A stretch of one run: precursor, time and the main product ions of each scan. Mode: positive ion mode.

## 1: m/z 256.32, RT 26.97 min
Product m/z	Height
201.13	0.31
205.12	0.21
214.24	0.15
215.00	0.15
219.08	0.54
220.32	0.21
236.14	0.15
237.05	1.00
238.10	0.25
239.07	0.39

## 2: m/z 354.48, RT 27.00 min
Product m/z	Height
295.33	0.06
313.28	0.32
314.30	0.15
314.75	0.06
331.28	1.00
332.03	0.51
332.47	0.25
333.02	0.18
333.55	0.11
333.99	0.06

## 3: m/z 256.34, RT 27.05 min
Product m/z	Height
200.06	0.08
200.95	0.11
205.01	0.13
211.12	0.04
213.02	0.08
218.13	0.16
219.12	0.13
223.23	0.08
237.09	1.00
238.22	0.17

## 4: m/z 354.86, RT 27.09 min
Product m/z	Height
295.38	0.10
313.43	0.26
314.30	0.15
314.83	0.05
331.33	1.00
332.14	0.50
332.58	0.27
333.25	0.11
334.02	0.08
334.55	0.04

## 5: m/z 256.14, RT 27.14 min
Product m/z	Height
211.02	0.35
214.96	0.41
218.06	0.20
219.23	0.83
220.15	0.52
224.94	0.21
236.08	0.62
237.09	1.00
237.95	0.22
239.03	0.43

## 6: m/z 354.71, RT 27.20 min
Product m/z	Height
295.41	0.05
313.38	0.39
314.04	0.11
329.60	0.06
331.29	1.00
332.11	0.47
332.59	0.22
333.27	0.08
334.03	0.07
335.10	0.05

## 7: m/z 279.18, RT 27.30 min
Product m/z	Height
200.87	0.14
219.05	1.00
220.03	0.04
220.97	0.05
243.25	0.09
248.91	0.03
251.14	0.04
258.18	0.04
259.11	0.13
261.10	0.06

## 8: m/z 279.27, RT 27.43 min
Product m/z	Height
201.07	0.26
219.00	1.00
219.94	0.05
221.04	0.11
231.28	0.03
235.10	0.03
258.22	0.02
259.15	0.05
260.12	0.02
261.28	0.02

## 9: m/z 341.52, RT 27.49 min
Product m/z	Height
208.78	0.12
243.06	0.10
249.18	0.19
267.02	0.12
282.12	0.11
285.24	1.00
286.03	0.19
303.43	0.16
304.27	0.18
321.30	0.15

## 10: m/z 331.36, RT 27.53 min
Product m/z	Height
268.25	0.21
295.32	0.11
296.22	0.10
312.55	0.23
313.31	1.00
314.04	0.60
314.46	0.24
315.28	0.25
329.31	0.10
331.25	0.59

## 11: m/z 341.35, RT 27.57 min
Product m/z	Height
201.07	0.19
207.23	0.12
219.34	0.16
249.15	0.24
267.07	0.44
268.14	0.11
285.33	1.00
311.18	0.19
321.33	0.46
328.99	0.12

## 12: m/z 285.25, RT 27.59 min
Product m/z	Height
201.10	0.71
209.08	0.38
215.13	0.43
229.02	0.32
239.11	0.24
240.12	0.39
242.10	0.24
247.14	0.26
265.21	1.00
267.19	0.86

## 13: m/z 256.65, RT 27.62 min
Product m/z	Height
200.14	0.22
215.02	0.14
219.16	0.93
221.13	0.27
226.27	0.12
229.17	0.27
237.12	1.00
238.10	0.23
240.14	0.73
242.06	0.27

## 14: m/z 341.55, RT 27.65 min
Product m/z	Height
201.12	0.30
267.15	0.85
285.18	1.00
303.33	0.35
312.33	0.19
321.30	0.32
322.14	0.16
323.42	0.16
326.29	0.11
329.19	0.22

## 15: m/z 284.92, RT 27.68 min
Product m/z	Height
201.07	0.29
215.17	0.40
225.09	0.24
227.02	0.14
240.17	0.61
241.12	0.36
247.19	0.22
254.34	0.29
265.32	1.00
267.21	0.59

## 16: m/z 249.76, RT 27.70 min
Product m/z	Height
204.19	0.15
204.94	0.10
208.19	0.21
213.15	0.17
216.06	0.29
229.06	0.20
230.99	1.00
232.03	0.37
233.19	0.20
236.02	0.20

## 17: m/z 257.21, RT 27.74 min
Product m/z	Height
201.09	0.49
204.52	0.13
209.05	0.16
215.15	0.22
219.18	1.00
221.03	0.12
237.17	0.85
239.17	0.92
240.24	0.44
257.24	0.76

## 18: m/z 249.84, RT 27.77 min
Product m/z	Height
203.05	0.10
205.86	0.04
208.92	0.15
213.21	0.43
221.13	0.09
230.20	0.02
231.04	1.00
231.94	0.18
233.01	0.32

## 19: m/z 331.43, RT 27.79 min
Product m/z	Height
227.06	0.07
268.31	0.25
295.22	0.08
295.93	0.06
313.22	1.00
314.04	0.23
314.88	0.20
315.56	0.18
316.10	0.07
331.55	0.55

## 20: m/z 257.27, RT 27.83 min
Product m/z	Height
201.17	0.37
209.12	0.13
215.05	0.36
219.11	0.91
227.12	0.23
234.67	0.26
237.09	1.00
238.25	0.14
239.09	0.44
257.16	0.86

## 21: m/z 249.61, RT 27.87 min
Product m/z	Height
206.12	0.09
206.99	0.21
212.15	0.10
213.42	0.15
219.12	0.10
219.76	0.17
220.68	0.12
228.88	0.16
229.96	0.42
231.04	1.00

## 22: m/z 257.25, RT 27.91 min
Product m/z	Height
201.08	0.41
209.10	0.24
215.33	0.37
219.06	0.78
220.40	0.35
227.10	0.16
228.14	0.22
229.07	0.23
237.18	1.00
257.21	0.93

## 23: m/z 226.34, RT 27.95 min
Product m/z	Height
206.02	0.14
207.12	0.91
208.15	1.00
209.10	0.94
212.94	0.03
226.22	0.09

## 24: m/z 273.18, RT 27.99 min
Product m/z	Height
212.07	0.21
214.96	0.86
217.13	0.22
237.05	0.23
243.98	0.20
253.11	0.26
254.18	0.25
255.20	1.00
256.20	0.29
257.14	0.40

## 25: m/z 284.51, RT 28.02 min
Product m/z	Height
201.13	0.27
202.86	0.10
213.05	0.12
227.04	0.21
233.13	0.27
240.37	0.12
246.96	0.22
247.52	0.12
265.21	1.00
266.87	0.28

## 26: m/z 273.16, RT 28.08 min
Product m/z	Height
217.23	0.17
226.22	0.31
229.04	0.18
239.08	0.25
240.12	0.31
253.19	1.00
254.10	0.40
256.11	0.32
257.22	0.29
258.16	0.26

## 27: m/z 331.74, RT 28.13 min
Product m/z	Height
295.25	0.37
296.16	0.07
311.13	0.08
313.27	0.99
314.18	0.84
314.76	0.27
316.24	0.08
318.00	0.09
331.40	1.00
331.86	0.28

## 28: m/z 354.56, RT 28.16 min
Product m/z	Height
313.41	0.36
314.17	0.13
314.57	0.05
331.36	1.00
332.18	0.39
332.69	0.21
333.14	0.09
333.54	0.05
334.09	0.07
335.37	0.05

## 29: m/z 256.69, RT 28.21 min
Product m/z	Height
200.04	0.07
201.32	0.19
205.16	0.05
209.67	0.04
214.23	0.16
219.10	0.19
237.10	1.00
237.52	0.05
241.10	0.20
243.15	0.22

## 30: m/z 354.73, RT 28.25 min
Product m/z	Height
313.29	0.29
314.13	0.15
314.79	0.10
329.52	0.05
331.33	1.00
331.98	0.46
332.47	0.23
332.95	0.13
333.75	0.11
334.48	0.08

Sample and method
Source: Glutamicibacter arilaitensis
Mass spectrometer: impact
Medium: 10% liquid cheese curd medium
Treatment: untreated (no desferrioxamine)
Setting: large scale culture
Strain: JB182
Title: fractionated extractions JB182 qTOF Fractions D E F
Repository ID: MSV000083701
